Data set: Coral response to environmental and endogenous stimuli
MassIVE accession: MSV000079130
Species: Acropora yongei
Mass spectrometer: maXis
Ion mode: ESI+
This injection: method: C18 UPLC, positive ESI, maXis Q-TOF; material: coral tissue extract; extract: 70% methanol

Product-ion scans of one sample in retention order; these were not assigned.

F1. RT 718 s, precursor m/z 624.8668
ABUNDANT (30-100%): 226.9500 216.9223
LESS ABUNDANT (5-30%): 622.5995 622.4009 622.1874 606.3348 562.4372 430.9395 430.9106 422.8964 413.1594 354.8772 352.9042 311.1629 309.1756 304.9732 284.9039 279.0981 265.9670 263.1260 231.0574 227.9565 218.9252 217.0872 200.9477 158.9619 135.0141 132.9822

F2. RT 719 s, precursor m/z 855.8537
ABUNDANT (30-100%): 447.9035 430.9149 362.9220 226.9514
LESS ABUNDANT (5-30%): 791.6513 734.8287 651.8666 582.8732 566.8920 518.9822 515.8726 514.9040 514.8770 474.9031 464.8860 449.9465 449.8959 448.9424 443.9161 378.9230 352.8855 312.9806 312.0342 311.2928 310.9352 158.9647 135.0003 132.9868

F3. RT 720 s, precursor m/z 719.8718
ABUNDANT (30-100%): 430.8960 362.9232 294.9367 243.9359 226.9505
LESS ABUNDANT (5-30%): 667.8564 624.7855 618.9442 608.8628 587.1602 566.8627 472.8960 448.8826 432.9118 404.9236 401.9337 398.2872 380.9021 378.9292 378.8989 360.3298 354.8766 352.8907 336.9171 265.9640 264.9258 200.9512 174.9476

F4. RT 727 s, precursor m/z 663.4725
ABUNDANT (30-100%): 608.3890 607.3913 552.3249 551.3290 495.2667 226.9552
LESS ABUNDANT (5-30%): 661.5530 609.3913 607.9447 553.3187 497.2657 496.5885 496.3579 496.2720 495.3342 446.9030 419.8987 383.1363 326.8969 325.0523 320.8571 298.9232 295.9395 219.1098 200.9535 161.0889 158.9565 129.9839

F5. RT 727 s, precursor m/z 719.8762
ABUNDANT (30-100%): 310.9217 226.9494
LESS ABUNDANT (5-30%): 717.5221 717.3835 663.4515 608.4131 608.3814 607.4373 607.3903 552.3367 551.2988 517.4340 512.8808 474.8392 472.8966 404.9193 362.9229 338.9326 312.9038 243.9470 242.9372 242.9146 216.9118 200.9523 175.9589 162.9407 158.9641 107.9693

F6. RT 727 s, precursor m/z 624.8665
ABUNDANT (30-100%): 226.9496 216.9268
LESS ABUNDANT (5-30%): 622.5960 621.5222 516.8773 472.8983 458.8735 435.0237 434.3598 404.9172 403.2050 371.1132 362.9275 357.2100 352.9050 339.0938 337.7795 311.3006 299.9174 285.9293 270.9730 243.9414 240.9819 217.1170 200.9510 158.9618 135.0515 100.1205

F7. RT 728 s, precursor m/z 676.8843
ABUNDANT (30-100%): 472.9084 404.9139 336.9290 294.9462 265.9617 226.9534
LESS ABUNDANT (5-30%): 610.5123 608.8858 540.9022 537.9124 498.9268 478.3481 474.9413 469.9347 439.0995 430.9138 401.9668 401.9377 381.3176 379.9159 362.9326 338.9346 311.3059 270.9795 268.9619 202.9924 200.9553 158.9624

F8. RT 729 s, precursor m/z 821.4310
ABUNDANT (30-100%): 686.4609 685.4517 362.9366 226.9592
LESS ABUNDANT (5-30%): 818.6019 818.5450 734.8452 688.1423 666.8304 663.8633 598.8895 502.9079 495.9784 480.9621 472.9300 465.2126 422.9553 420.9113 412.9383 412.8494 410.9066 378.9198 320.1115 268.9897 162.1337 158.9693 157.1059 129.9902

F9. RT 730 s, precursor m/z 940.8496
ABUNDANT (30-100%): 530.8865 226.9591
LESS ABUNDANT (5-30%): 903.8897 882.9388 771.9173 736.8427 734.8533 715.9294 692.8478 672.8879 669.2069 666.8600 617.5896 599.8542 567.9251 540.9070 498.9053 465.2574 430.9292 409.1696 281.1724 279.1304 277.1826 270.9830 228.9719 227.9654 167.0435 158.9673

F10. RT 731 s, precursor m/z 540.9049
ABUNDANT (30-100%): 226.9670 200.9672
LESS ABUNDANT (5-30%): 539.3044 538.5262 521.6049 506.3411 491.3348 487.2801 460.8792 378.9493 336.9527 330.8684 324.3483 304.1698 298.9477 294.9556 270.9998 267.0009 261.0796 253.1558 252.8835 232.9120 230.9480 158.9760 135.0181 132.9878 129.9938 123.0454

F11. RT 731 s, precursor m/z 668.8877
ABUNDANT (30-100%): 430.9423 226.9666 158.9777
LESS ABUNDANT (5-30%): 634.9332 629.8888 567.9166 566.9196 561.1403 533.4624 530.9738 530.9096 502.9266 498.9394 490.9113 431.9659 394.9134 362.9507 336.9720 326.9211 295.1436 294.9492 268.9557 265.9808 243.9625 229.0464 218.9286 200.9640 174.9491

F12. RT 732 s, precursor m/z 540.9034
ABUNDANT (30-100%): 200.9773 158.9818
LESS ABUNDANT (5-30%): 482.3318 475.3201 403.8921 403.2524 402.8848 379.2720 378.9697 360.1658 347.1078 336.9746 327.2543 315.0779 302.2458 271.0016 270.0195 265.9884 260.9366 255.1435 235.1601 226.9772 207.1278 197.9931 135.0627 135.0158 132.9821 107.9799

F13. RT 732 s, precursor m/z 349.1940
ABUNDANT (30-100%): 347.2414 333.2584 301.0325 269.8724 237.1328 225.0527 218.0614 215.0915 129.9992 123.0552
LESS ABUNDANT (5-30%): 138.1496

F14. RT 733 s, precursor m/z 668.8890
ABUNDANT (30-100%): 430.9664 362.9728 226.9779
LESS ABUNDANT (5-30%): 666.6881 655.9451 654.8649 634.9629 627.6505 625.9264 614.9407 609.4844 567.9556 566.9625 499.9700 498.9640 466.9698 437.2196 422.9921 398.0059 379.9661 363.9753 294.9722 284.3127 283.2934 272.1660 227.9755 158.9800 107.9820

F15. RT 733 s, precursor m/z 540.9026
ABUNDANT (30-100%): 200.9832 135.0228
LESS ABUNDANT (5-30%): 539.3910 539.3309 507.3710 495.5114 489.3810 480.4052 372.9390 329.2881 268.9792 245.0170 230.9590 226.9882 215.8400 203.0239 198.0101 185.1386 176.1087 158.9874 140.9748 133.0085 124.0650 48.9894

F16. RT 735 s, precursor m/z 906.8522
ABUNDANT (30-100%): 566.9781 498.9774 430.9799 362.9801 226.9836
LESS ABUNDANT (5-30%): 838.9833 770.9515 744.9766 732.6907 703.9560 702.9646 701.9771 634.9653 567.9845 499.9805 459.4800 459.4032 431.9778 326.9628 294.9766 271.0204 266.0012 228.9887 228.0049 227.9800 159.0708 158.9877 90.9896

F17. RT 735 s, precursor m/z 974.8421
ABUNDANT (30-100%): 634.9783 566.9756 498.9768 430.9789 362.9799 226.9870
LESS ABUNDANT (5-30%): 856.9218 838.9551 787.9575 787.8848 773.9579 703.9765 702.9640 692.9311 686.5540 625.9521 605.9915 574.9113 490.9358 483.2268 432.9994 431.9803 421.1702 369.2123 357.7869 294.9824 200.9794 158.9839

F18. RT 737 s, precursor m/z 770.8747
ABUNDANT (30-100%): 430.9231 362.9358 294.9437 226.9552 158.9646
LESS ABUNDANT (5-30%): 566.9006 498.9126 475.3311 435.1952 431.9345 413.2644 371.2479 364.9463 364.9323 363.9606 363.9269 363.1402 320.0055 228.9630 191.0381 150.1283
LOW ABUNDANCE (0-5%): 641.5425 626.9974 596.9817 394.9024 255.1224 200.9507 103.0129

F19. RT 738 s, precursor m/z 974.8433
ABUNDANT (30-100%): 702.8959 634.8958 566.8984 498.9099 430.9220 362.9310 226.9550
LESS ABUNDANT (5-30%): 906.8823 795.7972 770.8544 704.8637 692.0093 638.8787 568.9167 500.9017 495.9698 446.8936 425.1074 377.1574 363.9376 321.1850 294.9425 243.9374 242.9283 216.9283 200.9592 197.9882 158.9682

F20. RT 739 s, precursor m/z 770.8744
ABUNDANT (30-100%): 430.9126 362.9232 294.9365 226.9487
LESS ABUNDANT (5-30%): 498.9013 431.9022 363.9268 227.9550 200.9463 158.9617 90.9769
LOW ABUNDANCE (0-5%): 768.3958 530.8423 501.8885 432.8471 422.8810 420.8576 388.1233 363.2794 360.3164 357.6881 326.9968 264.1215 244.9627 228.9550 205.0844 184.0687 176.9751

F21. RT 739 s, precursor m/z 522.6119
ABUNDANT (30-100%): 520.5908 520.2764 517.6327 453.0852 394.1412 387.2494 387.1711 387.1280 379.1462 362.9353 357.1577 311.1045 279.1725 270.3090 252.9636 239.2403 237.1394 235.1332 227.9473 226.9505 200.9471 168.0827 158.9600 135.0062
LESS ABUNDANT (5-30%): 353.1820 249.0979

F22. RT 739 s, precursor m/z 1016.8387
ABUNDANT (30-100%): 608.8721 566.8755 469.9035 430.9074 226.9496
LESS ABUNDANT (5-30%): 948.8187 855.8002 744.8364 677.8519 676.8741 676.8401 652.4258 647.1650 634.8654 610.9111 572.3501 540.8696 514.8682 477.9273 472.9067 463.1891 437.1723 406.9318 362.9224 336.9155 277.0053 270.9999 243.9266

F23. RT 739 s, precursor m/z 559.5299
ABUNDANT (30-100%): 557.1593 492.2823 434.8991 420.8943 405.8308 398.8729 335.1660 304.2138 298.9144 262.8938 242.9205 226.9484 219.0988 218.9173 216.9200 200.9442 159.9653 158.9625 136.1092
LESS ABUNDANT (5-30%): 522.3024 489.2798 455.3119 434.8701 427.2755 355.1895 342.8794 310.2731 227.9413

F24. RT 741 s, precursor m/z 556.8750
ABUNDANT (30-100%): 554.3776 366.9199 327.1554 311.2978 294.9243 226.9481 216.9216 200.9476 158.9658
LESS ABUNDANT (5-30%): 555.3063 555.2120 553.5485 490.8663 416.9233 374.9961 371.1253 352.2255 284.9046 270.9739 270.2766 255.9353 249.1075 218.9156 197.9625 178.9798 146.9993 129.9896 94.0550

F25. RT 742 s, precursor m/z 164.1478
ABUNDANT (30-100%): 135.1025 134.0945
LESS ABUNDANT (5-30%): 149.1173 148.1104 147.0933 146.0948 137.1143 136.1021 135.0111 125.0769 121.0843 120.0779 107.0686 106.0611 105.0580 103.9492
LOW ABUNDANCE (0-5%): 135.8704 134.8395 134.1729 133.0860 122.1187 122.0879 119.0721 118.0623 117.0589 103.9858 91.0511

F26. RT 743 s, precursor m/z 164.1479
ABUNDANT (30-100%): 135.1018 134.0943
LESS ABUNDANT (5-30%): 162.1301 149.1180 148.1120 146.0948 136.1062 133.0872 122.0990 121.0881 120.0789 119.0831 119.0679 107.0682 106.0560
LOW ABUNDANCE (0-5%): 150.1166 150.0727 138.1113 137.1540 137.0678 135.1592 132.0789 118.0645 103.0564

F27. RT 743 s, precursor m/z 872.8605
ABUNDANT (30-100%): 430.9142 226.9475 158.9654
LESS ABUNDANT (5-30%): 870.7424 810.8231 736.8583 703.8640 702.8521 685.4449 665.9886 651.8990 648.8031 634.9025 624.7834 600.8851 599.0375 598.8345 582.8790 566.8906 533.8743 409.1704 401.9443 362.9179 295.9408 245.0537 227.9554 182.0739 175.0270

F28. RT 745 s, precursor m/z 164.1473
ABUNDANT (30-100%): 149.1181 148.1095 135.1022 134.0956
LESS ABUNDANT (5-30%): 148.0682 147.0963 147.0794 146.0989 136.1032 133.0861 132.0763 121.0887 120.0782 109.0841 107.0833 106.0622 105.0419 91.0540
LOW ABUNDANCE (0-5%): 150.0875 135.9216 131.0723

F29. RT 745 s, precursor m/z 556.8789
ABUNDANT (30-100%): 226.9512 216.9221 158.9622
LESS ABUNDANT (5-30%): 555.2322 553.8403 439.3486 434.8799 411.3072 381.3091 366.9018 353.2768 330.8853 321.1724 292.9155 290.9976 269.0942 235.1371 218.9199 217.1157 200.9507 191.0190 177.1134 134.9974 93.0312

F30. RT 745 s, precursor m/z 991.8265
ABUNDANT (30-100%): 651.8699 515.8802 447.9063 430.9122 226.9494
LESS ABUNDANT (5-30%): 868.7770 838.8297 820.7770 787.8172 763.1006 697.4504 656.9041 650.8710 635.8762 634.8880 630.6177 608.8785 583.8838 582.8634 518.3185 449.9195 446.8868 394.3086 380.9128 362.9147 338.9268 158.9580 142.8193

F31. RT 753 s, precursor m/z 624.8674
ABUNDANT (30-100%): 226.9510 216.9213
LESS ABUNDANT (5-30%): 555.4744 555.4415 434.8803 430.9814 430.9030 375.9477 363.9170 354.9114 354.0346 353.0505 352.9067 336.9238 335.2820 311.2968 310.2723 298.9127 297.2759 294.9374 284.9859 254.9481 245.1113 218.9184 200.9484 189.9351 158.9659 140.9591

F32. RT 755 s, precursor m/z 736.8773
ABUNDANT (30-100%): 430.9128 362.9251 226.9513
LESS ABUNDANT (5-30%): 734.5659 733.6417 669.4233 634.8954 601.2015 567.8906 540.8766 522.5076 498.9076 465.8775 465.2390 462.8792 431.9326 420.9106 405.9230 405.3177 397.2408 396.9221 365.1298 336.9299 311.9329 279.1153 200.9520 158.9664 133.9873

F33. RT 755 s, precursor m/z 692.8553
ABUNDANT (30-100%): 294.9396 226.9522 216.9247
LESS ABUNDANT (5-30%): 655.4348 640.8632 559.5284 528.2598 487.1869 472.8983 442.4395 434.8856 430.9111 421.0209 420.8802 404.9212 362.9260 354.8952 352.8997 338.9582 284.9182 270.9746 265.9588 227.9495 218.9193 210.0120 202.9515 200.9529 158.9746

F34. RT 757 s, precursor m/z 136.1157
ABUNDANT (30-100%): 121.0863 120.0788
LESS ABUNDANT (5-30%): 134.0932 132.0605 122.0897 119.0680 118.0627 107.0743 106.0637 104.0447
LOW ABUNDANCE (0-5%): 133.9725 121.9934 121.9165 121.1332 121.0062 120.9646 120.9077 110.0547 105.0540 103.0505 95.0653 94.0636 93.0656 91.0568 57.0514

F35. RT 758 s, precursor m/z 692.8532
ABUNDANT (30-100%): 352.9010 226.9515 218.9185 216.9205
LESS ABUNDANT (5-30%): 691.1096 689.4781 548.3406 478.8380 469.9132 450.9917 420.8912 418.0583 413.2664 404.9101 378.9417 362.9193 319.2453 286.0482 269.0024 265.9526 259.0653 231.9858 230.9282 201.9504 200.9465 185.0560 158.9636 120.9843

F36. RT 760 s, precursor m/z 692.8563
ABUNDANT (30-100%): 226.9494 216.9214 158.9627
LESS ABUNDANT (5-30%): 660.5610 593.4395 559.4464 540.8823 498.9117 475.0095 472.8944 434.8948 430.9102 371.9086 352.8935 336.9258 320.9476 311.2844 283.9688 279.1633 273.0620 270.9704 244.9790 240.1931 228.1313 218.9110 200.9497 181.0844 90.9790

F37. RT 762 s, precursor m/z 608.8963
ABUNDANT (30-100%): 404.9101 336.9270 265.9670 226.9507 200.9503
LESS ABUNDANT (5-30%): 607.3959 606.9010 606.4204 541.8920 540.3596 472.9001 469.9311 447.8954 430.9160 414.1535 406.9583 401.9313 313.1589 270.9799 268.9606 251.1698 250.1898 242.9203 236.9809 227.9539 203.1714 200.9874 135.1084

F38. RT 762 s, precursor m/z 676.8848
ABUNDANT (30-100%): 540.8922 472.8994 404.9073 336.9270 265.9590 200.9518
LESS ABUNDANT (5-30%): 665.8710 651.8464 647.8813 608.8735 583.8793 480.0981 473.9182 448.3799 431.0039 430.9012 407.1764 405.9182 389.2742 367.1915 336.9658 333.9328 309.1219 268.9636 226.9532 182.8509 158.9659 135.0043

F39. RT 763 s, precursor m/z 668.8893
ABUNDANT (30-100%): 226.9481
LESS ABUNDANT (5-30%): 667.3666 666.5572 624.8090 603.3666 597.3200 570.8773 566.8939 566.8783 500.9101 498.9388 498.8917 466.2413 465.1982 462.8441 449.9280 430.9484 430.9129 404.9108 380.8935 367.2146 362.9223 326.8907 294.9387 273.1429 265.9563 158.9622 139.1542

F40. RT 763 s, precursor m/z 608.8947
ABUNDANT (30-100%): 226.9507 200.9510
LESS ABUNDANT (5-30%): 607.3867 607.2151 606.4307 541.3226 447.8872 430.9173 404.9268 387.1334 376.9305 338.1923 336.3744 310.9245 307.1726 295.1440 291.1878 291.1573 270.9877 266.9666 265.9618 216.9339 202.9855 197.9735 158.9603 151.0717 134.9998 129.9877

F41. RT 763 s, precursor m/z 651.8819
ABUNDANT (30-100%): 310.9201 242.9283 226.9491 158.9623
LESS ABUNDANT (5-30%): 649.5442 451.2588 404.9108 393.9018 378.9114 366.2047 363.2021 336.9550 336.9258 333.2754 330.9687 295.9446 294.9420 274.9895 265.9551 245.9240 243.9403 240.9249 228.9594 223.0886 200.9523 198.9612 174.9404 135.0021

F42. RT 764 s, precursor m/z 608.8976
ABUNDANT (30-100%): 404.9116 336.9242 270.9794 265.9611 226.9506 200.9510
LESS ABUNDANT (5-30%): 605.6470 605.4218 589.0753 582.8867 474.9190 472.9046 451.1998 447.8789 434.8926 406.9559 401.9330 362.9301 337.9240 331.1463 269.9606 266.9570 244.9451 243.9276 230.9901 218.9171 201.9666 158.9661

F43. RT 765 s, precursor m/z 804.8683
ABUNDANT (30-100%): 430.9112 226.9487
LESS ABUNDANT (5-30%): 771.8454 770.8874 770.8656 669.1675 667.8377 644.6287 598.8583 566.8823 533.1305 532.8411 532.7951 530.9821 462.8742 449.3163 395.1353 375.9267 363.9271 362.9284 336.9223 296.9487 266.9537 265.9597 185.0455 173.0477 158.9601 135.0068

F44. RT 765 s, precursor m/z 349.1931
ABUNDANT (30-100%): 347.1245 257.9395 232.0591 230.0564 228.0354 216.0439 213.0007 179.1348 134.0811 129.9855

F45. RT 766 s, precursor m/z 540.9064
ABUNDANT (30-100%): 200.9515
LESS ABUNDANT (5-30%): 539.3508 500.3678 472.3341 407.1534 405.1960 363.9353 362.9223 336.9149 303.1162 298.9210 293.2024 270.9775 269.0785 265.9615 243.9405 242.9251 226.9498 224.8762 221.0812 209.0174 202.9876 202.9507 174.9539 158.9659 135.0001 132.9866 129.9884

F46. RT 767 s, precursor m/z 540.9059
ABUNDANT (30-100%): 200.9500
LESS ABUNDANT (5-30%): 538.3381 496.3663 471.3195 459.3549 310.9247 295.1557 295.1078 294.9335 277.0375 270.9793 265.9670 265.1371 263.9039 257.2667 250.1094 243.9364 235.1231 226.9544 197.9724 193.0830 181.0774 158.9638 135.0814 135.0490 134.9995 129.9884 122.0448

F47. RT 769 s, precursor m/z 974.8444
ABUNDANT (30-100%): 634.8788 566.8879 498.9007 430.9165 362.9291 226.9518
LESS ABUNDANT (5-30%): 877.8648 770.8597 769.0504 734.8728 718.8515 702.8522 647.5625 567.8755 500.9072 499.9027 486.9200 474.9521 459.2880 457.3281 437.2065 430.9827 294.9356 286.0005 249.1039 242.9389 227.9583 158.9619

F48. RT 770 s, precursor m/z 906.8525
ABUNDANT (30-100%): 566.8844 498.9031 430.9165 362.9251 226.9525
LESS ABUNDANT (5-30%): 906.8470 839.8232 722.9882 705.5532 705.2149 702.8637 663.4041 651.8751 634.8762 572.8717 570.9299 567.9037 567.3784 533.3417 502.9342 499.8965 413.2668 362.9740 351.1398 312.0499 294.9360 228.9518 180.1099

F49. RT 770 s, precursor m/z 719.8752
ABUNDANT (30-100%): 242.9289 226.9511
LESS ABUNDANT (5-30%): 717.6415 717.5580 610.8942 465.2107 424.9515 404.9131 382.7830 379.9135 378.9024 362.9259 349.1177 336.9262 335.1302 315.0312 311.9479 311.9163 294.9893 294.9368 270.9640 265.9637 243.9368 227.9592 222.9004 197.9704 194.0972 158.9645

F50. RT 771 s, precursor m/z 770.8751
ABUNDANT (30-100%): 430.9150 362.9272 226.9516
LESS ABUNDANT (5-30%): 702.8751 566.8873 498.9066 431.9113 362.8789 294.9384 227.9512 185.9387 158.9671
LOW ABUNDANCE (0-5%): 729.8264 634.9082 634.2966 634.0159 502.8757 449.0286 432.9723 432.9102 430.8009 413.2704 393.2929 381.2967 364.9239 363.9255 358.1404 150.1277

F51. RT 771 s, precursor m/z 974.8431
ABUNDANT (30-100%): 702.8740 566.8911 498.8979 430.9135 226.9517
LESS ABUNDANT (5-30%): 829.5190 770.8595 760.8105 703.9094 637.8753 635.8744 634.8927 567.8884 566.9987 540.9009 522.5996 499.9084 491.1362 432.9235 404.9420 365.9258 363.9336 362.9257 227.9499 215.0929 202.9888 176.9321 158.9636
